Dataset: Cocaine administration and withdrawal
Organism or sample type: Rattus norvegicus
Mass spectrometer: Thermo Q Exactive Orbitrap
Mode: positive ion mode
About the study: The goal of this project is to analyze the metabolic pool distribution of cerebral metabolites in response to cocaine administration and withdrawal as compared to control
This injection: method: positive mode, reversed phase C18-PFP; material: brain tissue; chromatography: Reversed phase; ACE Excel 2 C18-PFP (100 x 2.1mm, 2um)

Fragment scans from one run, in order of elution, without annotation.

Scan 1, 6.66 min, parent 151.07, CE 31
107.10 100
133.01 64
132.01 25
123.17 25
109.09 20
93.11 9
122.11 7
131.38 4
121.09 3
134.16 2

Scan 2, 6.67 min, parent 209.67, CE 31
177.86 100
163.07 16
139.10 7
163.98 7
167.07 6
191.07 4
192.12 3
180.00 3
182.02 2

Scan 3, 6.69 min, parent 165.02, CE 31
132.99 100
132.05 44
133.99 24
117.99 10
146.96 5
149.90 2
134.98 2

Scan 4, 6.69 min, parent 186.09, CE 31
169.04 100
167.07 78
170.02 56
110.07 52
168.21 48
123.17 29
142.97 16
139.07 16
157.12 15
151.10 14
140.16 9
154.11 9
120.15 8
158.21 8

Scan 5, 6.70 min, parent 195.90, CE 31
163.98 100

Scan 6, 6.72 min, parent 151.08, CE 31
107.12 100
133.00 82
132.02 37
123.11 28
109.09 21
93.13 8
122.05 5
131.35 4
104.05 3
134.10 2
121.06 2

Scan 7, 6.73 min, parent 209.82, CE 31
177.92 100
163.01 9
164.00 7
139.15 4
167.17 4
192.03 2
191.09 2

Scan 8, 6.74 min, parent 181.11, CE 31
148.96 100
134.15 91
133.15 57
135.10 34
163.07 16
152.05 11
162.12 9
153.12 6
164.16 4
132.35 4
136.04 2
154.20 2
151.00 2
160.98 2

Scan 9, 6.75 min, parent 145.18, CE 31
126.99 100
99.10 28
85.11 13
101.99 5
98.10 3

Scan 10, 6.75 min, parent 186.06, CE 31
169.04 100
167.06 84
170.10 53
110.12 51
168.26 45
123.14 25
157.10 16
142.98 15
139.20 15
151.24 12
140.18 10
149.18 8
120.02 8
158.13 7

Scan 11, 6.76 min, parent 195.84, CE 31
163.95 100
178.08 3
177.05 2

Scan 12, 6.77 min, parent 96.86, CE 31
79.12 100
69.13 26
97.10 4
55.14 4
68.23 3

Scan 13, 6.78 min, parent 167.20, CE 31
135.02 100
149.04 74
120.08 64
121.19 52
139.10 26
150.07 18
123.07 14
125.05 13
107.08 10
138.19 8
152.84 6
140.17 6
109.09 6
105.16 6

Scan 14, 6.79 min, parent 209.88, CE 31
177.93 100
163.00 7
163.99 6
139.15 4
167.09 4
192.08 3
191.11 2

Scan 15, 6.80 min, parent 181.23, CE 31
134.15 100
148.99 69
133.15 59
135.11 38
163.07 17
152.06 10
162.06 8
153.09 6
164.08 6
136.17 5
154.08 5
132.19 3
161.01 3
139.16 2

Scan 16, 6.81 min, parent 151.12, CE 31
107.11 100
133.03 59
131.96 45
123.09 25
109.09 19
93.13 8
122.10 4
134.14 3
104.06 2

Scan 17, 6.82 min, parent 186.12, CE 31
168.96 100
167.07 58
169.99 53
168.24 33
110.12 29
123.13 24
143.01 11
157.22 10
151.06 10
139.11 10
140.10 8
120.15 6
149.19 6
95.06 6

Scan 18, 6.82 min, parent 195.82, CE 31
163.93 100
178.02 6
177.05 5
150.99 3
149.11 3

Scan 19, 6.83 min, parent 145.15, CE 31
127.10 100
99.12 30
85.11 15
102.07 6
98.25 4
126.14 4
117.13 2

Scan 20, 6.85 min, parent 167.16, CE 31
120.13 100
149.09 79
121.10 62
134.92 50
139.06 30
150.18 20
123.16 18
138.12 14
148.20 14
107.17 13
125.13 12
105.11 6
109.20 5
122.16 5

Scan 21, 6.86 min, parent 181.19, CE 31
134.16 100
133.14 57
135.11 36
148.99 32
163.14 18
152.13 9
162.11 9
164.10 5
153.08 4
136.20 4
154.17 4
161.19 2
139.12 2

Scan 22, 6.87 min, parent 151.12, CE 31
107.09 100
133.02 55
132.02 50
123.13 27
109.10 20
93.12 8
131.39 5
122.17 5

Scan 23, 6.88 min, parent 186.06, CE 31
169.05 100
167.07 75
170.09 64
168.24 42
110.10 39
123.19 23
139.08 16
151.11 14
157.09 14
143.03 11
104.12 9
140.10 9
149.21 7
95.07 7

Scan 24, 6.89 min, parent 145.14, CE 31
127.07 100
99.12 28
85.14 16
101.99 8
126.24 6
98.22 4

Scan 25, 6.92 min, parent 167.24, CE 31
148.95 100
121.08 70
120.07 53
150.17 33
139.08 31
134.96 24
123.09 15
107.16 11
125.08 11
122.45 7
124.08 7
105.16 7
140.12 7
138.07 6

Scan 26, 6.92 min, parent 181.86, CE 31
134.15 100
133.16 46
135.12 42
164.00 23
163.09 12
148.97 10
154.15 8
136.15 5
153.05 3
162.13 3
165.11 2
140.14 2

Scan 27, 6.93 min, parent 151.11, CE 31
107.11 100
131.95 50
133.03 43
123.13 26
109.09 21
93.11 8
122.09 4
104.22 2

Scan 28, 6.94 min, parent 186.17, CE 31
169.04 100
170.03 55
167.12 48
168.26 36
110.13 29
123.10 24
151.20 12
157.05 12
142.96 11
139.09 9
120.08 9
140.12 6
104.12 5
149.09 5

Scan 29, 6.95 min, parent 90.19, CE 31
72.13 100
62.14 45
61.39 21
73.21 3
59.12 2

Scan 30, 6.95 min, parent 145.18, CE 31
126.99 100
99.10 27
85.12 14
101.97 7
98.28 4

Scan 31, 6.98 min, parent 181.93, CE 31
134.10 100
133.17 48
135.13 43
163.96 34
163.23 17
154.14 8
136.09 6
153.08 5
149.08 4
161.99 4
164.98 3

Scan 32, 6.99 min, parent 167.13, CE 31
120.09 100
149.07 86
121.08 57
139.08 31
138.12 18
150.07 17
123.12 15
107.19 11
148.10 10
125.12 9
135.03 8
124.10 7
105.11 6
140.11 5

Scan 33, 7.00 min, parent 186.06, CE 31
169.05 100
167.10 74
170.10 63
168.24 35
110.21 30
123.22 21
151.01 18
142.91 18
139.14 14
157.10 14
120.13 9
104.12 8
149.14 8
140.16 7

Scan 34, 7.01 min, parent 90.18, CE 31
72.14 100
62.13 55
61.26 17
73.20 8

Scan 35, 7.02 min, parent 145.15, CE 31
127.02 100
99.10 27
85.12 15
102.00 8
98.29 4
126.02 3
103.15 2

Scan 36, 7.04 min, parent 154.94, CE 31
137.06 100
135.97 66
109.09 38
93.06 24
122.06 21
95.17 15
127.03 11
126.09 10
110.12 10
108.02 9
113.15 8
99.24 5
123.03 5
121.15 5

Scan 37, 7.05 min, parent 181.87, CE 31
134.12 100
133.15 49
135.10 43
163.96 41
163.07 14
154.17 9
136.17 6
153.09 4
162.02 4
149.03 3
165.11 2

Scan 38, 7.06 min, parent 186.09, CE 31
169.04 100
167.12 61
170.05 60
110.13 37
168.28 37
123.17 23
151.14 14
139.11 13
143.03 13
157.15 11
104.14 8
140.10 7
120.14 7
111.11 6

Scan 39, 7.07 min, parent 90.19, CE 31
72.12 100
62.07 48
61.40 19
73.19 5
60.06 2

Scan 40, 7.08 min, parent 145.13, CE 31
127.00 100
99.09 30
85.13 18
101.97 10
98.12 3
103.19 2

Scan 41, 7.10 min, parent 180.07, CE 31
163.06 100
133.11 93
134.17 84
150.96 77
162.00 74
152.08 41
161.21 30
135.20 22
132.20 13
147.05 9
105.11 6
153.11 6
137.12 5
148.00 5

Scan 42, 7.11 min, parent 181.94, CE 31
134.15 100
133.15 44
163.95 44
135.10 38
163.29 19
154.08 8
136.18 6
162.00 4
153.07 3
164.99 2

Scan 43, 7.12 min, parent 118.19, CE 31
72.11 100
100.05 10
75.09 9
101.08 6
118.11 3
90.17 3
99.05 3

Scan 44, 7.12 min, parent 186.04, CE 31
169.05 100
167.07 77
170.10 72
110.10 42
168.24 42
123.10 23
150.93 18
157.14 16
139.13 15
120.08 11
143.18 11
149.08 7
77.07 7
104.09 7

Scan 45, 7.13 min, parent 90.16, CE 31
72.05 100
62.22 39
61.43 16
73.19 3

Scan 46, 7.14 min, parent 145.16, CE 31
126.99 100
99.09 28
85.11 16
102.01 9
98.28 4
103.18 2

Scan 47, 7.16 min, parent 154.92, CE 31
137.06 100
135.94 97
109.12 47
93.09 20
122.06 19
95.08 16
110.15 11
127.14 9
126.17 8
113.15 8
111.11 7
108.15 6
97.13 6
138.08 6

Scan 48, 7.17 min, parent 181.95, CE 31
134.14 100
163.97 51
133.15 47
135.12 38
163.28 17
154.16 7
136.10 6
165.13 3
153.17 3
161.99 3

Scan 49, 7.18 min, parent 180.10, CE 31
163.05 100
134.13 93
161.98 79
133.11 75
150.93 43
152.13 31
135.17 20
161.01 19
132.28 10
105.12 7
145.11 4
137.21 4
146.97 4
153.18 4

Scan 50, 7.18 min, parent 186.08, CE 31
169.05 100
170.09 72
167.07 67
168.24 38
110.09 34
123.18 25
157.12 13
150.91 12
143.10 12
139.19 10
119.97 8
104.12 8
95.05 7
140.15 7

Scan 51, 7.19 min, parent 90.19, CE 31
72.14 100
61.90 64
73.16 8

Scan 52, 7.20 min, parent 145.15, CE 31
127.00 100
99.09 26
85.13 19
101.97 10
98.26 5
103.18 3

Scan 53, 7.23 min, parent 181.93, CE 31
134.11 100
163.99 47
133.11 45
135.14 39
163.25 18
154.17 8
136.12 6
153.15 4
162.12 3
165.11 3
161.01 2

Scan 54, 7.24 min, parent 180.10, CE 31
163.07 100
162.06 91
134.13 80
133.11 67
151.03 48
152.06 28
135.09 25
161.18 23
132.08 8
137.14 6
145.12 4
105.10 4
120.13 4
149.06 3

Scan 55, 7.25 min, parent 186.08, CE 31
169.00 100
170.01 80
167.09 60
168.22 32
110.11 31
123.18 22
139.14 14
151.17 13
143.03 12
157.16 11
120.01 9
95.09 9
104.07 8
158.15 6

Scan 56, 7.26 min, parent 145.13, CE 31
127.00 100
99.10 25
85.12 19
101.97 8
98.23 5
103.18 3

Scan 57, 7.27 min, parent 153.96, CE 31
121.06 100
135.95 100
135.08 52
109.14 19
107.11 18
125.08 15
95.12 12
93.10 10
122.13 7
111.16 5
126.17 4
97.17 4
108.11 3
137.15 3

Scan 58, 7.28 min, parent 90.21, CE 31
72.06 100
62.04 58
61.12 15
73.20 5
89.99 4

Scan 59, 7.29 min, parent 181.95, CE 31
134.16 100
163.96 52
133.14 46
135.12 42
163.28 19
154.14 7
136.12 7
153.09 4
164.98 4
161.95 4

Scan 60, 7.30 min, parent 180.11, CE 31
163.06 100
134.15 77
133.15 66
162.00 63
151.00 36
152.07 24
161.19 23
135.12 21
132.10 4
137.13 4
121.05 4
105.11 4
123.17 4
146.97 3
